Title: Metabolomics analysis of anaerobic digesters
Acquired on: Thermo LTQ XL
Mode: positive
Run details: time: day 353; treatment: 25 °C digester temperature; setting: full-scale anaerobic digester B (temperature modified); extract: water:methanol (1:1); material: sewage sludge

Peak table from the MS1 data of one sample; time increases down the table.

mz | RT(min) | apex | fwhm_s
240.015 | 16.63 | 1.4e4 | 36
274.274 | 16.63 | 1.3e4 | 35
200.018 | 16.64 | 2.6e4 | 19
568.332 | 16.64 | 1.0e4 | 22
218.974 | 16.66 | 1.1e4 | 7
207.159 | 16.66 | 1.1e4 | 5
411.321 | 16.66 | 8.7e3 | 14
158.996 | 16.67 | 2.4e5 | 6
164.118 | 16.67 | 1.3e4 | 22
105.042 | 16.67 | 1.1e4 | 6
480.279 | 16.67 | 1.0e4 | 28
259.060 | 16.67 | 9.8e3 | 5
98.975 | 16.69 | 2.0e4 | 12
204.141 | 16.70 | 1.2e4 | 10
81.988 | 16.72 | 5.2e4 | 29
155.154 | 16.72 | 1.2e4 | 28
256.947 | 16.72 | 9.3e3 | 8
287.117 | 16.73 | 7.6e4 | 37
104.992 | 16.73 | 3.3e4 | 38
200.019 | 16.73 | 3.1e4 | 8
279.159 | 16.73 | 2.8e4 | 110
139.991 | 16.73 | 1.4e4 | 12
166.113 | 16.73 | 1.1e4 | 4
286.121 | 16.73 | 1.0e4 | 6
143.994 | 16.73 | 9.8e3 | 8
330.897 | 16.73 | 9.7e3 | 9
503.376 | 16.73 | 8.7e3 | 12
200.029 | 16.75 | 2.2e4 | 7
82.026 | 16.75 | 1.1e4 | 12
107.055 | 16.75 | 9.0e3 | 9
307.488 | 16.76 | 1.6e4 | 10
326.067 | 16.76 | 1.4e4 | 70
242.087 | 16.76 | 1.1e4 | 21
321.131 | 16.76 | 9.8e3 | 8
176.139 | 16.77 | 3.4e4 | 64
98.975 | 16.77 | 2.4e4 | 12
378.321 | 16.77 | 1.0e4 | 12
277.478 | 16.79 | 1.4e4 | 12
267.172 | 16.82 | 1.2e4 | 14
208.990 | 16.82 | 1.0e4 | 15
112.896 | 16.83 | 1.7e4 | 19
261.131 | 16.83 | 9.2e3 | 10
138.938 | 16.85 | 1.5e4 | 10
325.072 | 16.85 | 1.5e4 | 18
101.071 | 16.86 | 5.4e4 | 26
183.047 | 16.86 | 1.5e4 | 4
96.922 | 16.86 | 1.3e4 | 5
204.141 | 16.86 | 1.1e4 | 5
104.107 | 16.88 | 1.6e4 | 36
164.080 | 16.88 | 1.3e4 | 27
358.368 | 16.88 | 9.5e3 | 17
241.528 | 16.88 | 8.8e3 | 7
158.996 | 16.89 | 3.6e5 | 22
164.106 | 16.89 | 4.7e4 | 16
164.121 | 16.89 | 8.5e3 | 11
200.019 | 16.91 | 3.2e4 | 13
197.955 | 16.91 | 1.0e4 | 18
218.033 | 16.92 | 3.1e5 | 57
158.985 | 16.92 | 2.2e4 | 15
435.250 | 16.92 | 2.0e4 | 58
206.991 | 16.92 | 1.5e4 | 20
411.322 | 16.92 | 1.2e4 | 10
240.015 | 16.92 | 1.1e4 | 28
164.103 | 16.94 | 1.9e4 | 15
146.094 | 16.95 | 1.7e4 | 10
191.022 | 16.95 | 9.9e3 | 26
81.520 | 16.95 | 9.9e3 | 15
330.897 | 16.95 | 8.6e3 | 7
256.952 | 16.97 | 1.9e4 | 15
364.091 | 16.97 | 1.9e4 | 21
241.529 | 16.98 | 9.0e3 | 9
105.042 | 17.00 | 1.8e4 | 9
185.021 | 17.00 | 1.0e4 | 11
83.060 | 17.00 | 9.4e3 | 16
183.047 | 17.03 | 1.1e4 | 9
163.132 | 17.03 | 9.0e3 | 6
151.096 | 17.04 | 1.4e4 | 22
159.999 | 17.06 | 1.0e4 | 11
268.098 | 17.07 | 1.4e4 | 12
568.332 | 17.07 | 1.1e4 | 22
232.929 | 17.07 | 9.0e3 | 6
200.013 | 17.13 | 1.2e4 | 10
200.031 | 17.13 | 9.6e3 | 29
96.921 | 17.14 | 1.3e4 | 17
298.994 | 17.14 | 9.0e3 | 11
81.988 | 17.16 | 5.4e4 | 39
237.979 | 17.16 | 3.8e4 | 8
507.328 | 17.16 | 2.9e4 | 8
158.987 | 17.16 | 2.5e4 | 6
286.119 | 17.16 | 2.4e4 | 4
200.019 | 17.16 | 2.1e4 | 12
326.068 | 17.16 | 1.9e4 | 11
158.985 | 17.16 | 1.8e4 | 20
317.989 | 17.16 | 1.8e4 | 6
455.347 | 17.16 | 1.7e4 | 34
155.154 | 17.16 | 1.6e4 | 12
256.947 | 17.16 | 1.5e4 | 17
139.992 | 17.16 | 1.4e4 | 18
634.452 | 17.16 | 1.3e4 | 9
411.322 | 17.16 | 1.2e4 | 10
194.628 | 17.16 | 1.2e4 | 49
157.998 | 17.16 | 1.1e4 | 6
197.956 | 17.16 | 9.1e3 | 4
77.071 | 17.17 | 2.0e4 | 5
105.042 | 17.17 | 1.9e4 | 12
104.107 | 17.17 | 1.8e4 | 12
256.939 | 17.17 | 1.1e4 | 27
114.892 | 17.17 | 8.9e3 | 28
325.073 | 17.20 | 1.0e4 | 9
287.117 | 17.22 | 6.8e4 | 12
118.086 | 17.22 | 3.6e4 | 70
83.060 | 17.22 | 1.1e4 | 26
61.047 | 17.22 | 1.1e4 | 15
98.975 | 17.23 | 1.9e4 | 19
503.375 | 17.23 | 9.7e3 | 7
87.091 | 17.25 | 2.6e4 | 19
480.279 | 17.25 | 8.8e3 | 29
241.528 | 17.25 | 8.7e3 | 4
208.990 | 17.28 | 1.2e4 | 13
98.975 | 17.29 | 1.8e4 | 4
158.996 | 17.31 | 2.1e5 | 19
256.951 | 17.31 | 1.1e4 | 7
328.321 | 17.31 | 9.0e3 | 14
274.274 | 17.32 | 1.3e4 | 55
330.336 | 17.32 | 1.3e4 | 36
220.021 | 17.34 | 1.7e4 | 55
223.005 | 17.34 | 9.8e3 | 8
634.452 | 17.34 | 8.8e3 | 5
240.015 | 17.34 | 8.7e3 | 17
200.019 | 17.35 | 2.7e4 | 28
218.943 | 17.35 | 1.0e4 | 13
172.152 | 17.35 | 8.8e3 | 7
242.284 | 17.37 | 6.0e4 | 293
117.113 | 17.37 | 2.2e4 | 19
268.103 | 17.37 | 1.2e4 | 28
180.978 | 17.38 | 9.0e4 | 79
192.141 | 17.38 | 4.3e4 | 28
298.994 | 17.38 | 1.3e4 | 6
317.989 | 17.38 | 8.9e3 | 15
204.995 | 17.40 | 1.9e4 | 31
193.143 | 17.40 | 1.3e4 | 16
166.113 | 17.40 | 1.2e4 | 31
344.167 | 17.40 | 1.2e4 | 50
101.071 | 17.41 | 4.6e4 | 7
98.975 | 17.41 | 2.6e4 | 11
158.984 | 17.41 | 1.7e4 | 10
197.955 | 17.41 | 1.3e4 | 20
200.042 | 17.41 | 1.1e4 | 28
163.133 | 17.41 | 8.8e3 | 8
144.982 | 17.43 | 3.3e4 | 59
87.092 | 17.43 | 3.0e4 | 8
112.895 | 17.43 | 2.6e4 | 37
138.938 | 17.43 | 2.1e4 | 40
288.117 | 17.43 | 9.5e3 | 29
358.368 | 17.43 | 9.2e3 | 31
164.113 | 17.44 | 5.5e4 | 23
200.026 | 17.44 | 2.3e4 | 7
140.002 | 17.46 | 4.2e5 | 3
112.896 | 17.46 | 2.3e4 | 13
164.105 | 17.47 | 3.0e4 | 15
105.042 | 17.47 | 1.3e4 | 16
508.331 | 17.47 | 1.1e4 | 5
261.131 | 17.47 | 9.6e3 | 14
98.918 | 17.47 | 9.1e3 | 12
136.940 | 17.49 | 1.4e5 | 102
96.921 | 17.50 | 1.6e4 | 21
109.076 | 17.50 | 1.3e4 | 7
286.106 | 17.50 | 9.4e3 | 15
158.985 | 17.52 | 1.5e4 | 41
207.159 | 17.52 | 9.8e3 | 8
139.992 | 17.52 | 9.1e3 | 10
168.123 | 17.52 | 8.8e3 | 9
120.966 | 17.53 | 7.5e4 | 58
182.031 | 17.53 | 3.0e4 | 6
286.119 | 17.53 | 2.7e4 | 7
241.528 | 17.53 | 1.2e4 | 14
256.939 | 17.53 | 1.1e4 | 6
164.079 | 17.53 | 1.0e4 | 14
568.332 | 17.53 | 9.9e3 | 7
155.154 | 17.53 | 9.0e3 | 21
287.116 | 17.55 | 7.5e4 | 23
165.965 | 17.55 | 1.5e4 | 27
167.964 | 17.55 | 1.1e4 | 21
199.180 | 17.55 | 1.1e4 | 9
200.014 | 17.55 | 8.8e3 | 13
479.276 | 17.56 | 3.0e4 | 53
302.305 | 17.56 | 1.2e4 | 13
146.093 | 17.59 | 2.2e4 | 18
166.114 | 17.59 | 1.6e4 | 19
98.975 | 17.59 | 1.6e4 | 4
524.306 | 17.59 | 1.3e4 | 24
150.094 | 17.59 | 1.2e4 | 20
124.087 | 17.59 | 9.1e3 | 16
256.950 | 17.61 | 1.1e4 | 8
268.097 | 17.62 | 2.4e4 | 11
262.981 | 17.62 | 1.0e4 | 19
325.073 | 17.64 | 1.4e4 | 52
60.045 | 17.64 | 1.2e4 | 20
411.321 | 17.65 | 1.0e4 | 19
165.116 | 17.69 | 8.9e3 | 14
207.159 | 17.69 | 8.8e3 | 19
223.006 | 17.69 | 8.7e3 | 9
114.091 | 17.71 | 1.9e4 | 47
256.950 | 17.71 | 9.2e3 | 29
288.117 | 17.72 | 1.0e4 | 55
96.922 | 17.74 | 1.7e4 | 29
256.939 | 17.74 | 8.4e3 | 18
200.026 | 17.78 | 2.5e4 | 21
200.019 | 17.78 | 2.5e4 | 20
232.929 | 17.78 | 8.5e3 | 12
150.094 | 17.80 | 1.1e4 | 12
202.019 | 17.80 | 9.8e3 | 29
104.992 | 17.81 | 2.1e4 | 43
391.284 | 17.81 | 1.2e4 | 29
164.080 | 17.81 | 1.1e4 | 21
378.321 | 17.83 | 8.8e3 | 8
130.159 | 17.84 | 7.5e4 | 322
414.953 | 17.84 | 1.8e4 | 47
524.306 | 17.84 | 1.3e4 | 6
139.992 | 17.84 | 1.2e4 | 12
268.103 | 17.84 | 1.1e4 | 20
166.115 | 17.84 | 8.5e3 | 7
321.131 | 17.86 | 1.1e4 | 13
163.968 | 17.89 | 2.3e4 | 43
277.105 | 17.89 | 9.6e3 | 29
183.061 | 17.89 | 9.2e3 | 5
140.002 | 17.90 | 4.5e5 | 11
104.992 | 17.90 | 1.9e4 | 19
98.975 | 17.90 | 1.4e4 | 8
158.996 | 17.92 | 1.7e5 | 7
112.895 | 17.92 | 2.0e4 | 19
204.141 | 17.92 | 1.0e4 | 78
164.103 | 17.93 | 1.8e4 | 26
164.116 | 17.93 | 1.6e4 | 5
286.120 | 17.93 | 1.3e4 | 20
200.042 | 17.93 | 1.1e4 | 5
185.021 | 17.93 | 9.8e3 | 9
193.143 | 17.93 | 9.5e3 | 10
261.131 | 17.93 | 9.2e3 | 9
195.122 | 17.93 | 9.2e3 | 8
87.091 | 17.95 | 1.9e4 | 19
568.331 | 17.95 | 1.3e4 | 11
155.154 | 17.95 | 9.3e3 | 13
98.975 | 17.96 | 1.4e4 | 21
105.042 | 17.96 | 1.3e4 | 11
77.071 | 17.99 | 2.5e4 | 32
181.028 | 18.01 | 4.2e5 | 9
165.109 | 18.01 | 1.8e5 | 52
326.067 | 18.01 | 1.3e4 | 23
524.306 | 18.01 | 1.1e4 | 24
150.094 | 18.01 | 9.0e3 | 4
139.988 | 18.01 | 8.5e3 | 17
240.015 | 18.01 | 8.4e3 | 21
140.002 | 18.04 | 4.5e5 | 12
165.965 | 18.04 | 1.4e4 | 46
302.305 | 18.04 | 1.0e4 | 19
59.061 | 18.05 | 2.2e4 | 8
104.107 | 18.05 | 1.2e4 | 15
305.157 | 18.05 | 1.1e4 | 6
168.122 | 18.05 | 1.0e4 | 5
261.130 | 18.05 | 8.9e3 | 9
503.377 | 18.05 | 8.9e3 | 15
140.000 | 18.07 | 1.2e4 | 5
164.118 | 18.08 | 1.4e4 | 6
242.087 | 18.08 | 1.0e4 | 10
166.113 | 18.08 | 9.1e3 | 16
81.988 | 18.10 | 3.5e4 | 10
151.096 | 18.11 | 1.3e4 | 59
317.989 | 18.13 | 1.1e4 | 18
262.981 | 18.13 | 1.0e4 | 21
358.012 | 18.13 | 1.0e4 | 7
158.012 | 18.14 | 1.0e5 | 20
98.975 | 18.14 | 1.9e4 | 20
200.018 | 18.14 | 1.8e4 | 13
286.121 | 18.14 | 1.1e4 | 12
378.322 | 18.14 | 8.6e3 | 12
80.993 | 18.16 | 1.3e4 | 21
139.990 | 18.16 | 1.3e4 | 12
358.368 | 18.16 | 9.9e3 | 49
164.106 | 18.19 | 5.3e4 | 10
79.988 | 18.19 | 1.3e4 | 8
124.087 | 18.20 | 1.1e4 | 28
117.113 | 18.22 | 1.5e4 | 23
69.044 | 18.22 | 1.1e4 | 5
112.895 | 18.23 | 2.4e4 | 14
158.985 | 18.23 | 1.9e4 | 31
200.018 | 18.23 | 1.7e4 | 6
64.015 | 18.25 | 8.5e3 | 19
326.067 | 18.27 | 1.3e4 | 16
81.988 | 18.29 | 3.4e4 | 19
117.113 | 18.29 | 2.3e4 | 15
105.042 | 18.29 | 1.7e4 | 39
109.076 | 18.29 | 1.6e4 | 12
146.094 | 18.29 | 1.6e4 | 10
87.091 | 18.29 | 1.3e4 | 12
243.287 | 18.29 | 1.2e4 | 45
166.114 | 18.29 | 1.1e4 | 12
358.012 | 18.29 | 1.1e4 | 8
503.376 | 18.29 | 1.1e4 | 4
193.144 | 18.29 | 9.0e3 | 10
268.097 | 18.30 | 1.5e4 | 13
286.121 | 18.30 | 1.4e4 | 21
96.921 | 18.30 | 1.3e4 | 40
378.321 | 18.33 | 1.2e4 | 7
256.951 | 18.33 | 9.4e3 | 7
164.107 | 18.36 | 5.6e4 | 11
77.071 | 18.36 | 1.9e4 | 21
200.018 | 18.36 | 1.6e4 | 16
155.154 | 18.36 | 1.5e4 | 6
166.113 | 18.36 | 1.2e4 | 18
146.094 | 18.36 | 1.2e4 | 17
325.072 | 18.36 | 1.2e4 | 11
286.106 | 18.36 | 1.2e4 | 23
391.285 | 18.36 | 9.3e3 | 16
508.332 | 18.36 | 8.5e3 | 9
287.117 | 18.38 | 9.0e4 | 52
200.027 | 18.38 | 1.6e4 | 17
80.993 | 18.38 | 1.3e4 | 9
261.131 | 18.38 | 9.5e3 | 6
140.002 | 18.39 | 4.0e5 | 5
158.986 | 18.39 | 1.5e4 | 15
164.120 | 18.39 | 1.4e4 | 8
480.279 | 18.39 | 1.3e4 | 21
298.994 | 18.39 | 8.5e3 | 10
101.071 | 18.41 | 5.1e4 | 6
64.015 | 18.42 | 3.9e5 | 5
150.094 | 18.42 | 8.6e3 | 34
330.337 | 18.45 | 1.0e4 | 13
262.981 | 18.45 | 9.1e3 | 21
524.305 | 18.45 | 8.9e3 | 18
181.028 | 18.48 | 3.6e5 | 6
117.114 | 18.48 | 1.3e4 | 7
141.005 | 18.48 | 1.2e4 | 20
406.202 | 18.48 | 1.0e4 | 9
305.157 | 18.48 | 1.0e4 | 15
109.076 | 18.48 | 9.3e3 | 9
81.044 | 18.48 | 8.9e3 | 8
370.295 | 18.50 | 1.6e4 | 56
98.975 | 18.50 | 1.6e4 | 12
325.073 | 18.50 | 1.3e4 | 9
198.950 | 18.50 | 1.2e4 | 64
207.159 | 18.50 | 1.0e4 | 6
105.042 | 18.51 | 1.6e4 | 39
398.002 | 18.51 | 9.2e3 | 11
302.305 | 18.51 | 8.7e3 | 18
59.061 | 18.53 | 1.6e4 | 7
140.002 | 18.54 | 3.6e5 | 4
158.012 | 18.54 | 1.0e5 | 44
146.093 | 18.54 | 1.4e4 | 12
164.106 | 18.56 | 6.0e4 | 13
218.996 | 18.56 | 1.5e4 | 13
268.103 | 18.56 | 1.4e4 | 44
176.139 | 18.56 | 1.3e4 | 6
204.141 | 18.56 | 1.1e4 | 8
206.992 | 18.56 | 1.0e4 | 17
287.117 | 18.57 | 8.6e4 | 15
114.892 | 18.57 | 8.8e3 | 32
140.002 | 18.59 | 4.0e5 | 6
158.996 | 18.60 | 1.9e5 | 56
164.115 | 18.60 | 2.3e4 | 22
325.073 | 18.60 | 1.3e4 | 5
220.021 | 18.60 | 9.2e3 | 30
77.071 | 18.63 | 1.8e4 | 21
503.377 | 18.63 | 1.0e4 | 7
164.106 | 18.66 | 5.6e4 | 6
104.107 | 18.66 | 1.4e4 | 22
568.333 | 18.66 | 9.0e3 | 11
112.896 | 18.69 | 2.1e4 | 7
98.975 | 18.69 | 1.3e4 | 10
164.113 | 18.71 | 8.0e4 | 26
81.988 | 18.71 | 3.4e4 | 7
286.107 | 18.71 | 1.9e4 | 9
325.072 | 18.71 | 1.5e4 | 12
146.094 | 18.71 | 1.5e4 | 4
288.117 | 18.71 | 1.1e4 | 12
146.099 | 18.71 | 9.7e3 | 16
406.202 | 18.71 | 9.0e3 | 11
255.989 | 18.71 | 8.6e3 | 18
140.002 | 18.72 | 3.6e5 | 12
306.264 | 18.72 | 1.8e4 | 30
82.970 | 18.72 | 1.4e4 | 255
83.060 | 18.72 | 1.2e4 | 4
114.892 | 18.72 | 1.1e4 | 18
289.113 | 18.72 | 1.1e4 | 12
204.141 | 18.72 | 9.5e3 | 15
194.622 | 18.72 | 9.1e3 | 88
114.091 | 18.74 | 1.9e4 | 79
268.097 | 18.75 | 2.0e4 | 28
164.105 | 18.77 | 4.4e4 | 4
60.045 | 18.77 | 1.2e4 | 6
112.895 | 18.78 | 2.8e4 | 20
286.120 | 18.78 | 1.3e4 | 14
286.106 | 18.78 | 1.2e4 | 17
202.019 | 18.78 | 9.3e3 | 21
480.279 | 18.80 | 1.0e4 | 9
124.095 | 18.83 | 1.5e4 | 7
256.939 | 18.83 | 1.1e4 | 12
165.109 | 18.84 | 1.9e5 | 31
98.975 | 18.84 | 1.1e4 | 13
164.103 | 18.86 | 2.1e4 | 10
